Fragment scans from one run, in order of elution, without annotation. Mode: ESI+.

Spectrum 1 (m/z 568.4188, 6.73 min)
```text
79.0608; 99
87.0412; 106
99.0780; 236
101.0940; 119
108.0833; 737
115.0724; 305
117.0889; 999
137.1047; 190
157.1197; 245
166.1267; 183
175.1336; 534
195.1454; 91
215.1638; 85
233.1745; 312
291.2151; 134
411.3622; 503
412.3677; 109
425.3077; 102
```

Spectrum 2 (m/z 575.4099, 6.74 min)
```text
81.0273; 264
108.0832; 621
115.0717; 227
117.0881; 999
137.1071; 453
157.1051; 205
157.1246; 247
166.1292; 217
175.1306; 588
186.1227; 396
195.1503; 227
195.8024; 240
215.1475; 512
233.1758; 417
411.3633; 212
412.3679; 719
447.2946; 184
573.4453; 194
```

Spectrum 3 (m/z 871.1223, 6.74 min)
```text
87.0420; 158
117.0878; 168
157.1022; 142
175.1322; 144
186.1226; 173
233.1783; 288
244.1661; 281
302.2102; 156
447.2981; 238
505.3344; 248
563.3683; 198
621.4202; 302
622.4057; 147
679.4624; 149
737.4912; 293
795.5422; 201
853.5734; 182
871.1223; 999
```

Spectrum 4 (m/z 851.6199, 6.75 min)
```text
99.0774; 215
101.0932; 271
108.0827; 386
115.0725; 288
117.0884; 711
137.1049; 349
157.1214; 229
166.1266; 295
175.1321; 999
195.1492; 175
204.1532; 464
233.1754; 934
262.1959; 596
291.2187; 502
320.2382; 176
349.2583; 270
407.3002; 149
425.3123; 140
```

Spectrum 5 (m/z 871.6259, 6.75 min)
```text
157.1175; 244
175.1342; 223
186.1237; 390
273.1903; 211
302.2143; 205
389.2588; 213
447.2905; 262
505.3313; 422
506.3363; 193
563.3805; 357
621.4173; 426
679.4637; 392
680.4626; 286
737.4990; 355
738.5085; 223
795.5413; 371
869.6198; 195
871.6246; 999
```

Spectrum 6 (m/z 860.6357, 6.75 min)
```text
117.0883; 657
157.1203; 573
175.1320; 600
186.1237; 999
215.1437; 820
233.1731; 630
244.1670; 819
273.1860; 880
302.2089; 851
389.2547; 456
447.2953; 659
505.3340; 788
621.4169; 870
679.4604; 756
795.5436; 520
853.5878; 434
858.5782; 468
859.0844; 506
```

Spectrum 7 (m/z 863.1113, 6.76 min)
```text
117.0886; 652
175.1329; 779
186.1229; 999
215.1464; 465
233.1757; 513
244.1659; 627
273.1881; 854
302.2082; 678
331.2263; 347
389.2593; 469
447.2957; 667
505.3361; 617
563.3722; 700
621.4202; 435
679.4606; 598
737.5020; 462
795.5392; 405
853.5815; 360
```

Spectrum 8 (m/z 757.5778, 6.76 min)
```text
99.0768; 24
115.0753; 25
175.1342; 35
233.1743; 35
273.1860; 25
380.2431; 28
411.3611; 30
447.2964; 28
467.3060; 27
467.8115; 24
496.3255; 26
505.3404; 34
525.3649; 24
554.8738; 29
612.9174; 23
754.6220; 34
755.5715; 24
757.5796; 999
```

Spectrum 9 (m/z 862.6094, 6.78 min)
```text
99.0773; 432
101.0924; 453
117.0876; 844
175.1324; 938
186.1235; 941
215.1438; 899
233.1769; 413
244.1657; 890
273.1867; 999
302.2078; 879
331.2273; 716
360.2496; 451
447.2959; 454
505.3388; 503
563.3760; 411
621.4182; 521
679.4617; 758
737.5012; 413
```

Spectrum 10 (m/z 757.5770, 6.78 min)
```text
99.0779; 33
117.0899; 47
137.1058; 25
157.1191; 29
175.1311; 39
186.1216; 26
227.2003; 32
233.1156; 25
325.2138; 28
389.2479; 33
467.3083; 31
496.3337; 32
505.3348; 27
554.3757; 31
612.9188; 33
753.6163; 36
755.6082; 37
757.5778; 999
```

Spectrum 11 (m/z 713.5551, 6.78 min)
```text
117.0910; 26
157.1002; 17
175.1329; 74
186.1215; 21
227.2036; 34
233.1736; 35
244.1642; 17
323.2585; 52
389.2522; 18
506.3265; 23
563.3868; 31
621.4105; 30
710.4730; 24
710.5527; 32
710.6049; 29
711.1465; 23
711.5806; 69
713.5536; 999
```

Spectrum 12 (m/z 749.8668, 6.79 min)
```text
87.0405; 250
99.0760; 471
101.0931; 216
108.0830; 239
117.0894; 449
137.1034; 392
157.1209; 250
166.1285; 428
175.1319; 989
195.1485; 276
215.1469; 281
227.2005; 999
233.1758; 389
273.1863; 227
291.2173; 239
447.2951; 339
505.3339; 238
563.3813; 289
```

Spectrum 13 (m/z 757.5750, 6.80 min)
```text
204.1556; 39
227.2052; 45
228.2061; 34
233.1773; 48
247.8336; 45
267.1783; 41
389.2431; 34
409.2704; 53
438.2922; 73
438.7928; 59
467.3044; 50
496.3275; 41
679.4655; 52
737.4958; 39
753.6127; 57
754.5879; 43
755.5886; 40
757.5794; 999
```

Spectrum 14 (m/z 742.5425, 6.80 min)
```text
87.0394; 156
99.0782; 244
108.0836; 382
115.0728; 201
117.0885; 999
118.0924; 148
137.1049; 357
157.1214; 216
166.1280; 443
175.1321; 888
176.1335; 114
195.1485; 139
233.1742; 616
291.2159; 305
349.2574; 143
407.3017; 116
739.5463; 129
740.5978; 127
```

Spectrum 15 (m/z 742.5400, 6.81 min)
```text
99.0784; 97
101.0931; 157
108.0836; 596
115.0734; 193
117.0896; 656
137.1058; 366
157.1190; 109
159.1375; 135
166.1282; 208
175.1326; 999
176.1330; 109
195.1472; 247
204.1519; 213
233.1737; 645
234.1803; 129
291.2185; 189
323.2564; 96
349.2681; 91
```

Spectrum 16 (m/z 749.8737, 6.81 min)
```text
87.0399; 234
99.0763; 396
108.0831; 439
117.0886; 560
137.1051; 557
157.1216; 272
166.1263; 299
175.1323; 436
186.1272; 204
195.1489; 329
215.1460; 213
227.2000; 999
233.1743; 410
283.2623; 296
291.2166; 255
447.2976; 286
505.3471; 213
679.4594; 207
```

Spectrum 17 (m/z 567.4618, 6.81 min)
```text
87.0409; 48
99.0781; 180
101.0964; 51
108.0832; 380
115.0721; 156
116.0748; 53
117.0882; 453
137.1047; 90
166.1245; 166
175.1307; 323
233.1722; 214
291.2170; 104
310.3164; 59
349.2672; 53
367.2712; 66
564.5046; 144
565.4886; 183
567.4627; 999
```

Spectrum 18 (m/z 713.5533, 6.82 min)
```text
108.0811; 27
117.0891; 41
166.1297; 14
175.1345; 45
177.1232; 12
227.2015; 21
228.2066; 20
233.1695; 23
290.1569; 14
291.2149; 23
563.3713; 11
709.5737; 20
710.6008; 25
710.8036; 18
711.1288; 17
711.4628; 13
711.5704; 48
713.5537; 999
```

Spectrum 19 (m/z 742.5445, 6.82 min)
```text
87.0407; 215
99.0796; 115
101.0925; 181
108.0828; 174
115.0728; 268
117.0885; 999
137.1054; 325
157.1199; 167
159.1402; 132
166.1293; 220
175.1331; 625
204.1513; 113
233.1768; 579
234.1788; 127
291.2193; 151
349.2570; 113
350.2610; 115
715.5168; 104
```

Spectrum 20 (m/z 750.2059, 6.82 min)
```text
87.0415; 161
99.0770; 206
101.0951; 203
108.0827; 336
115.0730; 162
117.0872; 528
137.1038; 274
157.1244; 187
166.1265; 243
175.1318; 785
227.2012; 999
233.1735; 578
235.1658; 182
273.2019; 200
291.2151; 245
447.2935; 178
505.3319; 242
691.5749; 171
```

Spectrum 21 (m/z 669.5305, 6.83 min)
```text
117.0863; 34
163.1479; 19
227.2019; 35
253.1520; 22
260.1644; 20
280.2653; 19
309.2817; 20
325.2074; 22
358.7596; 18
365.1384; 19
507.4326; 22
600.3107; 21
648.0012; 19
666.5317; 31
666.5718; 26
667.4843; 34
667.5344; 81
669.5290; 999
```

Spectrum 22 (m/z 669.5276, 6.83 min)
```text
87.0417; 15
137.0803; 9
195.0964; 10
201.1575; 11
209.1245; 15
301.1620; 14
323.2527; 13
367.2041; 9
386.2484; 11
400.2597; 10
597.9976; 9
666.4677; 20
666.5308; 26
666.6138; 15
666.9780; 9
667.4991; 39
667.5481; 65
669.5276; 999
```

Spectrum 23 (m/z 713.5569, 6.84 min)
```text
115.0721; 17
117.0902; 19
157.1236; 15
175.1315; 23
228.2022; 16
233.1744; 22
283.2642; 12
323.2533; 14
505.3413; 15
564.3774; 22
679.4465; 20
709.5596; 14
710.5658; 26
710.6190; 13
710.7914; 20
711.1240; 13
711.5721; 51
713.5538; 999
```

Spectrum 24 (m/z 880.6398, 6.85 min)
```text
87.0396; 210
99.0772; 246
101.0922; 277
108.0828; 468
115.0716; 621
117.0877; 999
137.1051; 663
157.1224; 359
159.1390; 334
175.1325; 644
204.1537; 363
215.1631; 210
233.1742; 588
262.1956; 407
291.2172; 590
292.2221; 212
349.2596; 306
541.3966; 258
```

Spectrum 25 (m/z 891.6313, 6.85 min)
```text
117.0878; 550
157.1205; 447
175.1301; 692
186.1230; 391
215.1434; 514
233.1773; 504
244.1653; 500
272.1758; 331
273.1872; 567
302.2033; 423
355.0711; 485
445.2831; 339
447.2938; 545
505.3391; 360
737.4999; 384
887.6045; 572
888.1041; 999
888.6028; 442
```

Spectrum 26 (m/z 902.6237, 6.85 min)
```text
87.0391; 51
117.0965; 42
157.1021; 33
157.1190; 43
215.1396; 37
244.1669; 40
563.3783; 32
619.4081; 37
679.4612; 37
898.7036; 30
899.1339; 89
899.6631; 71
899.9634; 43
900.1448; 93
900.2947; 33
900.6478; 130
901.0826; 39
902.6185; 999
```

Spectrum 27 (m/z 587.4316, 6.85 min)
```text
108.0835; 465
115.0736; 237
117.0872; 999
137.1044; 201
166.1265; 180
173.1193; 120
175.1321; 467
176.1317; 180
195.1546; 146
203.0908; 127
233.1712; 266
291.2153; 158
303.1931; 125
349.2524; 134
367.2719; 160
483.3457; 144
558.0202; 304
585.4723; 125
```

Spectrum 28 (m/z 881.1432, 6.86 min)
```text
99.0759; 174
101.0915; 210
108.0837; 193
115.0721; 369
117.0892; 580
137.1057; 308
157.1214; 196
166.1272; 370
175.1324; 817
195.1460; 261
224.1702; 212
233.1741; 999
262.1958; 422
291.2171; 377
320.2354; 244
349.2574; 188
425.3084; 159
541.3941; 135
```

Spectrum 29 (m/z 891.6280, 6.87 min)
```text
117.0887; 500
157.1206; 380
215.1444; 773
243.1563; 332
244.1650; 363
273.1875; 432
302.2058; 397
360.2502; 341
505.3434; 451
563.3723; 378
621.4121; 463
679.4592; 561
737.4979; 710
795.5464; 470
853.5843; 330
887.5950; 816
888.1028; 999
888.6054; 619
```

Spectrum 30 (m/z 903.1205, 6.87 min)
```text
99.0821; 49
115.0751; 33
186.1245; 39
273.1838; 32
447.3016; 44
505.3299; 40
506.3531; 37
621.4140; 62
679.4609; 40
737.4997; 38
795.5440; 34
899.1346; 38
899.6334; 54
900.1483; 106
900.6580; 79
901.1469; 139
901.6115; 473
903.1240; 999
```

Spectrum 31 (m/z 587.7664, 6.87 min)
```text
99.0765; 260
101.0933; 140
108.0830; 883
115.0711; 281
117.0886; 999
118.0916; 111
137.1018; 399
166.1284; 161
175.1318; 675
195.1447; 104
233.1733; 419
291.2173; 281
349.2578; 131
367.3506; 134
425.3126; 131
558.0103; 172
585.4431; 127
586.0524; 315
```

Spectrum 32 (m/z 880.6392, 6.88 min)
```text
99.0773; 336
101.0929; 385
108.0829; 463
115.0730; 458
117.0881; 680
137.1042; 377
157.1214; 397
166.1273; 325
175.1322; 981
204.1544; 591
233.1739; 999
253.1902; 176
262.1960; 588
291.2176; 899
291.7205; 224
320.2348; 277
349.2583; 342
425.3104; 182
```

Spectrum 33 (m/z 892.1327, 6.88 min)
```text
117.0883; 684
157.1216; 575
175.1330; 999
186.1229; 802
215.1440; 642
233.1746; 481
244.1667; 614
273.1871; 404
302.2071; 412
360.2509; 375
505.3406; 646
563.3702; 476
621.4183; 557
679.4597; 483
737.4996; 493
795.5369; 476
888.0988; 666
888.6004; 638
```

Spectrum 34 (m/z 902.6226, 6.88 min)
```text
81.0276; 18
175.1355; 22
273.1807; 23
293.2036; 18
302.2090; 22
389.2585; 24
445.2805; 25
505.3304; 38
563.3782; 28
621.4219; 40
679.4600; 29
737.4966; 40
899.1534; 22
899.6177; 20
899.6763; 53
900.1462; 89
900.6458; 89
902.6193; 999
```

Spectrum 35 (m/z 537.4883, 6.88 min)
```text
109.0979; 93
207.1760; 83
245.2226; 89
262.2532; 172
264.2615; 77
264.2755; 88
280.2608; 101
282.2800; 244
318.7959; 77
363.8029; 77
415.8108; 93
426.7995; 182
471.7951; 100
489.8054; 356
490.8187; 100
509.8428; 81
534.4085; 86
537.4870; 999
```

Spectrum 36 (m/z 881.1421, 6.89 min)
```text
87.0400; 275
99.0763; 281
101.0931; 223
108.0826; 340
115.0722; 300
117.0883; 753
137.1054; 220
157.1218; 311
159.1371; 192
166.1271; 288
175.1327; 883
195.1467; 169
204.1538; 388
233.1747; 999
262.1966; 640
291.2177; 598
320.2384; 187
349.2580; 204
```

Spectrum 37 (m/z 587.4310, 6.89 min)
```text
87.0413; 160
99.0781; 169
108.0831; 670
115.0729; 279
117.0886; 999
137.1058; 569
157.1213; 220
166.1262; 399
175.1331; 901
195.1460; 171
204.1545; 286
233.1744; 669
291.2252; 129
309.2345; 129
367.2711; 197
425.3164; 132
558.0106; 186
585.4837; 110
```

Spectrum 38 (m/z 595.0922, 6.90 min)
```text
81.0261; 360
99.0781; 357
101.0923; 464
108.0825; 727
115.0722; 272
117.0886; 999
137.1047; 464
166.1290; 338
175.1356; 535
186.1248; 376
195.1475; 285
195.8039; 511
204.1505; 277
215.1502; 412
224.1705; 277
233.1730; 296
389.2496; 362
563.3699; 189
```

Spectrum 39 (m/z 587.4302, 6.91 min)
```text
87.0402; 212
99.0768; 282
101.0923; 143
108.0827; 694
115.0728; 331
117.0884; 999
118.0931; 99
137.1058; 476
157.1235; 173
166.1276; 307
175.1327; 694
204.1550; 96
224.1726; 90
233.1739; 358
291.2152; 183
309.2232; 103
367.2672; 118
425.3095; 123
```

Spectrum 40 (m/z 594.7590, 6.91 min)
```text
81.0263; 431
87.0396; 311
101.0943; 311
108.0810; 999
117.0889; 790
137.1052; 981
166.1254; 712
175.1310; 595
195.1475; 329
195.8031; 434
215.1469; 317
233.1767; 715
244.1662; 338
273.1871; 455
389.2619; 452
447.2933; 485
505.3335; 470
563.3823; 362
```

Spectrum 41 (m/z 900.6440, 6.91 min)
```text
117.0903; 222
157.1205; 147
186.1283; 183
215.1501; 141
233.1781; 154
389.2451; 216
447.2979; 179
505.3306; 162
506.3337; 145
563.3728; 293
621.4182; 249
679.4600; 264
737.4963; 137
795.5322; 193
853.5889; 158
854.5846; 150
898.1677; 149
900.6498; 999
```

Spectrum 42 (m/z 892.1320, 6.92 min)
```text
101.0933; 373
115.0723; 335
117.0892; 722
157.1202; 407
175.1324; 737
186.1228; 820
215.1462; 769
233.1758; 381
244.1665; 754
273.1871; 999
302.2065; 628
331.2299; 624
389.2597; 419
505.3392; 355
563.3788; 423
621.4182; 426
679.4586; 532
737.5022; 474
```

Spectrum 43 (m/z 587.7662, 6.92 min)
```text
87.0403; 210
99.0773; 160
101.0913; 98
108.0830; 928
115.0740; 167
117.0884; 999
118.0950; 112
137.1051; 378
157.1192; 209
166.1261; 318
173.1160; 94
175.1320; 595
176.1362; 116
195.1470; 112
233.1757; 370
367.2625; 79
411.3605; 103
558.0139; 127
```

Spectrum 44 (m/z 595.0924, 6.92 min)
```text
87.0407; 464
108.0833; 667
117.0877; 999
137.1033; 796
157.1213; 467
166.1279; 809
175.1305; 918
186.1209; 515
195.8044; 599
215.1478; 694
224.1704; 643
233.1705; 332
234.8325; 345
244.1655; 484
331.2173; 369
389.2543; 471
447.2838; 420
505.3338; 393
```

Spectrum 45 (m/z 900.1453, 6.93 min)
```text
117.0896; 161
157.1215; 198
175.1299; 349
215.1413; 163
233.1766; 263
302.2012; 238
360.2459; 210
447.2982; 149
505.3382; 281
563.3755; 177
621.4135; 153
622.4190; 157
679.4614; 363
737.5053; 147
795.5232; 194
795.5568; 149
897.6705; 143
900.1434; 999
```

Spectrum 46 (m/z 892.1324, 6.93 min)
```text
101.0928; 421
117.0886; 626
175.1320; 663
186.1230; 942
215.1453; 999
233.1750; 751
244.1675; 827
273.1866; 987
302.2081; 771
302.7108; 389
331.2272; 699
389.2549; 382
447.2975; 432
505.3359; 596
621.4207; 639
679.4592; 556
737.5027; 609
795.5423; 439
```

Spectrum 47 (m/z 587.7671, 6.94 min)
```text
87.0408; 325
99.0781; 102
101.0913; 110
108.0823; 780
115.0710; 223
117.0879; 999
137.1042; 635
157.1231; 149
166.1273; 182
175.1320; 662
176.1346; 91
195.1481; 167
233.1757; 466
251.1854; 83
291.2167; 89
309.2262; 121
367.2687; 118
586.0484; 255
```

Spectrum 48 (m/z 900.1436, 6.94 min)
```text
157.1015; 115
175.1261; 86
186.1283; 150
206.1380; 99
215.1433; 137
244.1722; 142
273.1966; 89
291.2147; 177
447.2939; 239
505.3300; 185
563.3813; 148
621.4181; 206
679.4580; 183
795.5366; 151
853.5853; 207
854.5879; 101
897.6765; 138
900.1490; 999
```

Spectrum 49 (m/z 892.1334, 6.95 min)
```text
117.0888; 808
157.1208; 470
175.1314; 886
186.1227; 641
215.1456; 697
233.1739; 692
244.1664; 933
273.1864; 999
302.2082; 784
331.2306; 737
447.2981; 432
505.3370; 548
563.3776; 527
621.4149; 438
679.4579; 597
737.5006; 524
795.5435; 506
853.5874; 450
```

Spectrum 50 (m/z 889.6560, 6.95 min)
```text
99.0779; 320
117.0893; 675
157.1201; 396
175.1313; 502
186.1234; 805
215.1442; 500
233.1747; 641
244.1669; 837
273.1860; 999
302.2079; 802
389.2572; 349
447.3002; 542
505.3379; 611
563.3766; 475
621.4182; 579
679.4605; 520
737.5039; 819
795.5421; 599
```

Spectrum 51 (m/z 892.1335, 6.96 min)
```text
117.0887; 751
157.1205; 451
175.1319; 658
186.1228; 836
215.1454; 719
233.1755; 473
244.1656; 712
273.1877; 999
302.2085; 891
331.2321; 517
389.2545; 358
447.2977; 478
505.3383; 521
563.3773; 367
621.4178; 476
679.4609; 493
737.4969; 571
795.5458; 413
```

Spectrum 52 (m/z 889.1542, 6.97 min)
```text
117.0889; 994
157.1022; 487
175.1314; 943
186.1232; 756
215.1468; 584
233.1757; 490
244.1661; 612
273.1887; 999
302.2074; 472
331.2273; 701
389.2539; 526
447.2989; 463
505.3347; 493
563.3788; 712
621.4201; 670
679.4625; 645
737.5019; 570
853.5793; 449
```

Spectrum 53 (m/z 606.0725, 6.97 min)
```text
99.0784; 67
115.0770; 74
117.0892; 61
137.1023; 54
166.1265; 80
175.1336; 76
193.7683; 71
203.0945; 72
213.1184; 98
227.2001; 999
228.2028; 220
232.1110; 79
233.1135; 118
233.1759; 105
358.1977; 70
365.1361; 64
551.3242; 74
603.4599; 94
```

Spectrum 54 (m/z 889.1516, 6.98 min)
```text
101.0930; 354
117.0891; 521
157.1193; 405
175.1324; 722
186.1238; 999
215.1449; 766
233.1770; 444
244.1660; 513
273.1873; 627
302.2062; 580
331.2285; 490
447.2883; 526
505.3340; 466
563.3762; 488
621.4163; 366
679.4579; 454
737.5062; 423
795.5433; 384
```

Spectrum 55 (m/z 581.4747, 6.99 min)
```text
123.0796; 21
155.1414; 22
165.1629; 16
173.1224; 18
262.2478; 20
263.2295; 26
265.1394; 21
281.2450; 95
282.2510; 18
299.2623; 36
438.2909; 18
514.0143; 16
578.6543; 26
579.4022; 22
579.4894; 20
579.5321; 16
579.5583; 20
581.4765; 999
```

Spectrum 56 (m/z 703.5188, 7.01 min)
```text
87.0417; 207
101.0928; 152
108.0825; 220
115.0729; 137
117.0879; 664
137.1041; 225
157.1261; 190
166.1298; 152
175.1320; 487
227.2007; 285
233.1748; 437
283.2611; 275
291.2180; 332
309.2814; 345
349.2648; 230
365.1342; 999
366.1393; 170
701.5596; 165
```

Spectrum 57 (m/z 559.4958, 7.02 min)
```text
108.0817; 48
149.0587; 40
158.9869; 48
167.1479; 56
195.1193; 45
227.2000; 999
228.2036; 143
241.0878; 56
283.2648; 59
291.2180; 76
337.1057; 47
439.2681; 40
470.7948; 42
479.0240; 44
490.8055; 44
494.9477; 44
539.5109; 42
557.4033; 56
```

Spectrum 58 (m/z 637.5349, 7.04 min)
```text
119.0868; 75
203.0937; 54
217.2006; 54
252.9935; 57
257.1700; 52
279.2321; 79
290.1541; 52
308.3137; 59
319.2629; 55
325.1949; 97
339.1543; 52
616.5602; 80
618.4743; 74
634.4360; 69
634.5185; 117
635.4304; 106
635.5145; 77
637.5435; 999
```

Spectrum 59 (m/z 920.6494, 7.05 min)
```text
115.0730; 492
117.0858; 239
157.1221; 336
175.1322; 368
214.1379; 352
215.1447; 268
233.1734; 295
244.1666; 363
273.1884; 336
302.2148; 259
331.2345; 291
447.2986; 264
679.4591; 219
737.4963; 329
916.6233; 458
917.1144; 999
917.6357; 708
918.6913; 268
```

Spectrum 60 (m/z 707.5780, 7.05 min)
```text
87.0353; 50
115.0735; 96
117.0907; 262
118.0913; 47
137.1058; 164
157.1135; 42
173.1221; 47
175.1310; 138
176.1374; 94
233.1755; 101
255.2307; 111
365.1372; 871
366.1402; 226
367.1407; 53
395.0960; 46
395.3854; 48
438.2950; 47
707.5777; 999
```

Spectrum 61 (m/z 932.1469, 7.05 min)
```text
101.0922; 135
117.0879; 108
176.1371; 61
186.1211; 91
235.1597; 59
244.1687; 48
467.3093; 52
563.3772; 73
621.4116; 51
679.4539; 72
737.5111; 48
921.1624; 49
928.6561; 107
929.1580; 173
929.6707; 192
930.1693; 120
930.6306; 597
932.1453; 999
```

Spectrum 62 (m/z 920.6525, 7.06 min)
```text
101.0951; 296
115.0727; 377
117.0888; 999
175.1341; 395
185.1175; 349
272.1826; 303
273.1852; 357
302.2097; 670
331.2285; 372
505.3340; 652
563.3777; 311
621.4083; 334
679.4604; 301
737.4965; 449
916.6216; 912
917.1191; 849
917.6798; 571
918.1208; 301
```

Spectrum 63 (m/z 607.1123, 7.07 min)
```text
87.0403; 482
99.0779; 500
108.0828; 999
115.0733; 319
117.0890; 846
118.0899; 191
137.1048; 662
157.1203; 295
166.1257; 652
175.1299; 947
224.1744; 208
227.2008; 170
233.1761; 395
234.1750; 187
291.2229; 187
367.2753; 208
425.3146; 205
605.5100; 208
```

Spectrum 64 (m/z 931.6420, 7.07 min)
```text
157.1165; 51
186.1199; 32
273.2210; 25
332.2147; 27
403.2697; 26
447.2945; 29
505.3223; 38
563.3695; 33
621.4249; 38
679.4594; 45
795.5392; 49
796.5606; 26
853.5878; 42
928.1481; 36
928.6577; 77
929.1758; 95
929.6611; 189
931.6403; 999
```

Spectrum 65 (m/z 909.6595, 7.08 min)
```text
87.0405; 155
99.0771; 194
101.0929; 271
108.0835; 371
115.0735; 369
117.0895; 621
137.1021; 335
157.1227; 273
166.1259; 227
175.1326; 956
204.1543; 473
215.1664; 171
233.1758; 999
262.1967; 439
291.2168; 578
320.2395; 177
349.2552; 306
657.4810; 159
```

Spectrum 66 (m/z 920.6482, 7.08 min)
```text
117.0883; 515
175.1345; 263
186.1250; 476
215.1482; 421
233.1761; 291
244.1661; 811
273.1877; 396
302.2063; 258
389.2552; 333
505.3429; 338
621.4196; 388
737.5090; 352
853.5871; 276
916.6193; 733
917.1241; 999
917.6149; 338
917.6860; 313
918.6894; 460
```

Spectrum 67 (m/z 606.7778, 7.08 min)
```text
87.0404; 345
99.0767; 214
108.0830; 774
115.0722; 345
117.0884; 597
137.1039; 336
157.1196; 360
166.1256; 253
175.0918; 109
175.1333; 999
195.1487; 133
204.1519; 183
227.1970; 115
233.1754; 683
349.2595; 118
367.2738; 148
483.3509; 120
604.4892; 122
```

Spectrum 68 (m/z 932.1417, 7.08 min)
```text
115.0720; 40
117.0905; 40
157.1155; 27
186.1256; 32
233.1750; 35
349.2617; 29
389.2548; 28
505.3368; 31
621.4092; 28
679.4545; 30
853.5911; 34
911.6271; 44
928.6732; 35
929.1624; 120
929.6708; 173
930.1675; 91
930.6359; 321
932.1451; 999
```

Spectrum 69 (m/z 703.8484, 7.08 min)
```text
87.0392; 176
99.0786; 405
101.0944; 198
108.0839; 340
117.0863; 773
118.0895; 176
137.1071; 452
157.1181; 226
166.1257; 480
175.1328; 734
176.1346; 151
195.1487; 220
204.1516; 260
233.1747; 385
291.2159; 167
309.2732; 218
365.1388; 999
366.1359; 243
```

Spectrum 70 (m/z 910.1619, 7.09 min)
```text
99.0777; 230
101.0933; 256
108.0836; 153
115.0732; 245
117.0884; 630
137.1049; 190
157.1205; 257
159.1370; 124
166.1285; 183
175.1324; 999
195.1447; 161
204.1547; 276
233.1747; 899
262.1957; 346
291.2151; 471
320.2406; 365
349.2579; 257
367.2650; 154
```

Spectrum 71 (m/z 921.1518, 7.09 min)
```text
117.0880; 713
175.1310; 959
186.1228; 994
215.1465; 708
233.1761; 470
244.1647; 881
273.1870; 575
291.2179; 480
302.2068; 863
331.2299; 444
563.3727; 751
621.4225; 999
679.4569; 575
737.5024; 590
795.5474; 542
917.1238; 891
917.6217; 906
917.6688; 598
```

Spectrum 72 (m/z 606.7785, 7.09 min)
```text
87.0403; 260
99.0812; 118
101.0932; 237
108.0829; 790
115.0726; 320
117.0884; 999
118.0947; 70
137.1044; 463
157.1188; 192
166.1263; 431
173.1167; 81
175.1324; 794
204.1563; 122
227.1989; 99
233.1756; 405
273.1876; 68
291.2151; 76
349.2642; 86
```

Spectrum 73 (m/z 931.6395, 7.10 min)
```text
117.0883; 33
157.1043; 21
159.1399; 17
175.1354; 20
215.1461; 18
505.3337; 28
563.3712; 28
621.4196; 41
679.4592; 24
737.5036; 36
795.5452; 17
853.5796; 19
922.1658; 17
928.1533; 25
929.1691; 90
929.6614; 117
929.7257; 35
931.6414; 999
```

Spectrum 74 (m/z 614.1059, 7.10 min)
```text
81.0269; 390
99.0768; 256
101.0927; 256
108.0826; 999
115.0753; 256
117.0890; 360
137.1038; 713
157.1214; 262
166.1263; 622
175.1330; 659
186.1254; 256
233.1789; 949
283.2631; 976
331.2272; 293
389.2524; 437
447.3054; 266
505.3416; 458
563.3815; 303
```

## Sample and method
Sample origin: Homo sapiens
MS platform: maXis
Material: skin
Clinical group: healthy
Dataset: DrugMetabolism
Repository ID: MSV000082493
